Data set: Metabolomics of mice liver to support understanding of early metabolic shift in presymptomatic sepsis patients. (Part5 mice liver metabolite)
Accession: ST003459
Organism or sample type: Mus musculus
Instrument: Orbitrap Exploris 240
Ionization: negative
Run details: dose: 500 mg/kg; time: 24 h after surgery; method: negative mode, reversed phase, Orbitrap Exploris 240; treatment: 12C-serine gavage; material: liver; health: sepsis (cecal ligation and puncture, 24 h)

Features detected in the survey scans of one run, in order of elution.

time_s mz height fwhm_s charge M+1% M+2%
102 455.759 3.3e4 29 - - -
102 216.871 3.2e4 15 - - -
102 151.897 3.0e4 16 - - -
102 145.941 4.8e4 20 - - -
103 484.789 2.9e4 27 - - -
104 338.859 6.0e4 32 - - -
104 611.718 3.1e4 27 - - -
105 201.136 6.9e4 3 - - -
106 511.793 1.2e5 41 - - -
106 656.715 9.3e4 12 - - -
106 257.914 6.4e4 44 - - -
106 461.795 4.3e4 21 - - -
107 199.899 1.7e5 22 - - -
107 307.856 1.4e5 41 - - -
107 453.786 7.2e4 27 - - -
107 102.934 6.9e4 28 - - -
107 498.785 4.8e4 27 1 19 75
107 196.073 3.9e4 3 - - -
107 455.787 3.3e4 30 1 24 46
107 123.902 1.7e5 23 - - -
107 129.867 1.5e5 21 - - -
107 293.885 1.1e5 21 - - -
107 213.873 1.1e5 29 - - -
107 123.878 9.8e4 29 - - -
107 283.856 7.6e4 14 - - -
107 242.887 6.5e4 21 - - -
107 141.912 5.4e4 44 - - -
107 171.879 4.2e4 27 - - -
107 309.856 3.9e4 29 - - -
107 173.876 3.3e4 14 - - -
108 254.982 6.4e4 4 - - -
109 138.907 5.5e4 15 - - -
109 496.790 4.5e4 35 - - -
109 98.907 4.2e4 16 - - -
109 308.864 3.3e4 28 - - -
109 250.965 1.4e5 3 - - -
109 328.982 1.3e5 2 - - -
109 136.910 1.3e5 17 - - -
109 262.002 1.0e5 3 - - -
109 270.010 8.5e4 2 - - -
109 240.937 7.1e4 3 - - -
109 582.866 7.0e4 3 - - -
109 183.848 6.9e4 11 - - -
109 419.933 6.8e4 3 - - -
109 318.953 5.8e4 2 - - -
109 189.858 5.5e4 8 - - -
109 213.918 5.2e4 3 - - -
109 238.858 4.7e4 10 - - -
109 103.920 4.6e4 45 - - -
109 263.866 4.0e4 21 - - -
109 378.929 3.4e4 3 - - -
109 203.890 3.3e4 4 - - -
110 128.878 1.0e5 10 - - -
110 187.861 7.8e4 11 - - -
110 326.830 6.5e4 26 - - -
110 185.845 5.9e4 13 - - -
110 182.897 4.9e4 43 - - -
110 197.890 4.8e4 10 - - -
110 153.900 4.6e4 6 - - -
110 248.887 4.5e4 8 - - -
110 193.877 4.1e4 16 - - -
110 149.887 4.0e4 11 - - -
110 258.916 3.9e4 4 - - -
110 524.860 3.1e4 3 - - -
110 240.855 3.1e4 9 - - -
111 136.863 1.6e5 21 - - -
111 180.900 1.6e5 28 - - -
111 239.903 1.3e5 44 - - -
111 134.988 1.1e5 41 - - -
111 334.838 5.0e4 18 - - -
111 285.909 3.6e4 26 - - -
111 212.882 3.2e4 25 - - -
111 92.920 3.0e4 9 - - -
111 210.885 4.7e4 18 - - -
111 466.792 3.3e4 27 - - -
112 665.215 5.5e4 2 - - -
112 246.965 3.8e4 43 - - -
112 482.790 3.0e4 27 - - -
113 381.091 6.8e4 2 - - -
113 494.790 5.9e4 32 - - -
113 178.880 4.8e4 18 - - -
113 275.880 4.6e4 47 - - -
114 336.859 1.6e5 29 - - -
114 203.104 3.8e4 3 - - -
115 297.827 3.2e4 20 - - -
116 285.853 5.4e4 14 - - -
116 267.887 3.7e4 4 - - -
116 211.918 3.5e4 26 - - -
116 128.035 3.2e4 4 - - -
116 231.871 7.5e4 48 - - -
116 221.947 4.9e4 27 - - -
116 250.929 2.8e4 3 - - -
117 134.988 8.1e4 12 - - -
117 116.035 3.1e4 4 - - -
118 321.930 1.7e5 4 - - -
118 340.943 1.7e5 3 - - -
118 395.953 1.1e5 3 - - -
118 315.941 9.0e4 3 - - -
118 309.041 8.0e4 2 - - -
118 350.972 6.0e4 3 - - -
